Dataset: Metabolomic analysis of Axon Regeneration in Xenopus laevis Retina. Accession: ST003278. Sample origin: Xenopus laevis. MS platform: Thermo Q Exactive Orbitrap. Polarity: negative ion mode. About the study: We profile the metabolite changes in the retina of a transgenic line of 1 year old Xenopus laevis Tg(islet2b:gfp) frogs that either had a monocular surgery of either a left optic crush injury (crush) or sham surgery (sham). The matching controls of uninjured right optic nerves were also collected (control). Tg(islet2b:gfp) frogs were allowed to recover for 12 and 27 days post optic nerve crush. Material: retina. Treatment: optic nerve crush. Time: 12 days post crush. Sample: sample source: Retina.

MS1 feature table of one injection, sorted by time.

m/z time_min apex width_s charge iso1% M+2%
280.9086 5.25 5.0e4 12 - - -
293.1761 5.25 5.0e4 9 - - -
391.1894 5.25 4.9e4 6 - - -
194.8598 5.25 4.7e4 10 - - -
122.9248 5.25 4.5e4 6 - - -
100.9248 5.25 4.2e4 5 - - -
119.9928 5.25 4.1e4 6 - - -
178.9767 5.25 4.0e4 10 - - -
318.0191 5.25 3.7e4 10 - - -
87.7179 5.25 3.6e4 6 - - -
248.9606 5.25 3.5e4 8 - - -
276.8249 5.25 3.2e4 9 - - -
287.1517 5.25 3.2e4 10 - - -
238.0929 5.25 3.1e4 7 - - -
268.7933 5.25 3.1e4 8 - - -
115.0138 5.25 2.7e4 9 - - -
150.9407 5.25 2.7e4 6 - - -
345.1837 5.25 2.5e4 8 - - -
188.9147 5.25 2.4e4 8 - - -
117.9353 5.25 2.4e4 9 - - -
144.0293 5.25 2.3e4 6 - - -
156.8859 5.25 2.3e4 7 - - -
170.9434 5.25 2.2e4 13 - - -
127.0390 5.25 2.2e4 14 - - -
174.0224 5.25 2.2e4 8 - - -
183.0324 5.25 1.8e4 3 - - -
158.0815 5.25 1.7e4 15 - - -
90.5182 5.25 1.6e4 15 - - -
90.5181 5.25 1.6e4 12 - - -
157.0498 5.25 1.5e4 10 - - -
183.0042 5.25 1.4e4 13 - - -
278.8221 5.26 2.8e4 9 - - -
212.9206 5.30 4.3e5 12 1 2 -
129.9619 5.30 1.9e5 7 - - -
254.1247 5.30 1.8e5 8 - - -
192.0508 5.30 1.2e5 9 - - -
296.8825 5.30 9.0e4 8 - - -
286.8538 5.30 8.1e4 8 - - -
142.9743 5.30 6.6e4 12 - - -
103.0389 5.30 5.9e4 15 - - -
